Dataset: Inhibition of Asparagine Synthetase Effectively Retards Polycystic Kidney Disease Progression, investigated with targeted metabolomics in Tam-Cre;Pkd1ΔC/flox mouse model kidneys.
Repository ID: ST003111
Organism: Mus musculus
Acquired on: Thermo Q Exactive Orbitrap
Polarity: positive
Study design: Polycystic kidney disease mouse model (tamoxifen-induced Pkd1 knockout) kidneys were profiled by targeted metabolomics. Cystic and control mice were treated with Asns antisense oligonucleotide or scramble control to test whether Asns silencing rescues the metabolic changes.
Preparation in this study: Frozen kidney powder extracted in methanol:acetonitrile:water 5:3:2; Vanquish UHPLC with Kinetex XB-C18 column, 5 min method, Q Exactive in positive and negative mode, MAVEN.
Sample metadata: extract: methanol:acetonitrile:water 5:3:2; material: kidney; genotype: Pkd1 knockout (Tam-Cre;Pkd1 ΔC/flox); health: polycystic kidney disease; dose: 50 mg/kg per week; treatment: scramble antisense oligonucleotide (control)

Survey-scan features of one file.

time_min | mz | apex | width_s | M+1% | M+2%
0.63 | 753.333 | 1.9e5 | 1 | 85 | -
0.63 | 412.846 | 1.8e5 | 1 | - | -
0.63 | 72.317 | 1.8e5 | 1 | - | -
0.63 | 309.125 | 1.8e5 | 2 | - | -
0.63 | 964.781 | 1.8e5 | 1 | - | -
0.63 | 752.785 | 1.7e5 | 1 | - | -
0.63 | 795.314 | 1.7e5 | 1 | 110 | -
0.63 | 108.949 | 1.6e5 | 2 | - | -
0.63 | 761.320 | 1.6e5 | 1 | - | -
0.63 | 694.995 | 1.5e5 | 1 | - | -
0.63 | 358.999 | 1.4e5 | 1 | - | -
0.63 | 179.090 | 1.4e5 | 2 | - | -
0.63 | 70.542 | 1.4e5 | 1 | - | -
0.63 | 192.074 | 1.3e5 | 1 | - | -
0.63 | 245.048 | 1.3e5 | 2 | - | -
0.63 | 710.969 | 1.3e5 | 1 | - | -
0.63 | 439.019 | 1.3e5 | 2 | - | -
0.63 | 194.033 | 1.2e5 | 2 | - | -
0.63 | 487.964 | 1.2e5 | 1 | - | -
0.63 | 886.925 | 1.1e5 | 1 | - | -
0.63 | 623.939 | 1.1e5 | 1 | - | -
0.63 | 195.062 | 1.0e5 | 4 | - | -
0.63 | 590.849 | 1.0e5 | 1 | - | -
0.63 | 643.365 | 1.0e5 | 1 | - | -
0.63 | 78.096 | 1.0e5 | 1 | - | -
0.64 | 190.912 | 1.5e6 | 2 | - | -
0.64 | 274.873 | 1.1e6 | 1 | - | -
0.64 | 750.785 | 1.1e6 | 1 | - | -
0.64 | 260.898 | 1.0e6 | 2 | - | -
0.64 | 682.798 | 9.7e5 | 1 | - | -
0.64 | 410.848 | 9.0e5 | 1 | - | -
0.64 | 614.810 | 8.5e5 | 1 | - | -
0.64 | 441.188 | 8.4e5 | 2 | 31 | -
0.64 | 546.823 | 7.9e5 | 1 | - | -
0.64 | 886.760 | 7.2e5 | 1 | 27 | -
0.64 | 708.805 | 6.1e5 | 1 | - | -
0.64 | 124.923 | 6.0e5 | 1 | - | -
0.64 | 266.160 | 4.9e5 | 2 | - | -
0.64 | 674.811 | 4.8e5 | 1 | 36 | -
0.64 | 122.071 | 4.5e5 | 1 | - | -
0.64 | 342.861 | 4.5e5 | 1 | - | -
0.64 | 235.057 | 4.5e5 | 2 | - | -
0.64 | 878.773 | 3.9e5 | 1 | - | -
0.64 | 213.075 | 3.7e5 | 2 | - | -
0.64 | 266.120 | 3.4e5 | 1 | - | -
0.64 | 834.747 | 3.1e5 | 1 | - | -
0.64 | 716.792 | 2.8e5 | 1 | - | -
0.64 | 766.759 | 2.8e5 | 1 | - | -
0.64 | 276.871 | 2.7e5 | 1 | - | -
0.64 | 784.779 | 2.6e5 | 1 | - | -
0.64 | 209.128 | 2.6e5 | 1 | - | -
0.64 | 144.048 | 2.5e5 | 1 | - | -
0.64 | 480.833 | 2.5e5 | 1 | - | -
0.64 | 192.910 | 2.4e5 | 1 | - | -
0.64 | 946.761 | 2.3e5 | 1 | - | -
0.64 | 507.007 | 2.2e5 | 2 | - | -
0.64 | 574.994 | 2.2e5 | 1 | - | -
0.64 | 616.808 | 2.2e5 | 1 | - | -
0.64 | 640.817 | 2.1e5 | 1 | - | -
0.64 | 902.735 | 2.1e5 | 1 | - | -
0.64 | 351.989 | 1.9e5 | 2 | - | -
0.64 | 260.197 | 1.9e5 | 1 | - | -
0.64 | 206.886 | 1.9e5 | 1 | - | -
0.64 | 311.117 | 1.9e5 | 2 | - | -
0.64 | 84.911 | 1.6e5 | 2 | - | -
0.64 | 303.044 | 1.5e5 | 2 | - | -
0.64 | 820.771 | 1.5e5 | 1 | - | -
0.64 | 139.048 | 1.4e5 | 2 | - | -
0.64 | 684.796 | 1.3e5 | 1 | - | -
0.64 | 151.626 | 1.3e6 | 1 | - | -
0.64 | 133.060 | 8.7e5 | 1 | - | -
0.64 | 207.972 | 5.9e5 | 1 | - | -
0.64 | 144.063 | 5.6e5 | 2 | - | -
0.64 | 302.244 | 3.7e5 | 1 | - | -
0.64 | 179.128 | 1.4e5 | 2 | - | -
0.65 | 105.111 | 2.1e6 | 1 | - | -
0.65 | 185.960 | 2.1e6 | 1 | - | -
0.65 | 122.081 | 1.1e6 | 2 | - | -
0.65 | 185.990 | 9.4e5 | 2 | - | -
0.65 | 178.009 | 6.2e5 | 1 | - | -
0.65 | 219.027 | 5.0e5 | 1 | - | -
0.65 | 201.934 | 3.6e5 | 1 | - | -
0.65 | 201.964 | 3.6e5 | 1 | - | -
0.65 | 150.113 | 2.9e5 | 1 | - | -
0.65 | 163.978 | 2.0e6 | 1 | - | -
0.65 | 238.045 | 2.0e6 | 1 | - | -
0.65 | 427.088 | 1.7e6 | 1 | - | -
0.65 | 185.032 | 1.7e6 | 1 | - | -
0.65 | 164.008 | 1.6e6 | 1 | - | -
0.65 | 98.058 | 1.3e6 | 1 | - | -
0.65 | 353.052 | 1.2e6 | 1 | - | -
0.65 | 310.057 | 1.2e6 | 1 | - | -
0.65 | 225.123 | 9.4e5 | 1 | - | -
0.65 | 155.043 | 8.6e5 | 1 | - | -
0.65 | 207.059 | 7.5e5 | 1 | - | -
0.65 | 291.130 | 6.0e5 | 1 | - | -
0.65 | 152.032 | 5.5e5 | 1 | - | -
0.65 | 221.019 | 5.2e5 | 1 | - | -
0.65 | 259.140 | 5.1e5 | 1 | - | -
0.65 | 289.023 | 5.1e5 | 1 | - | -
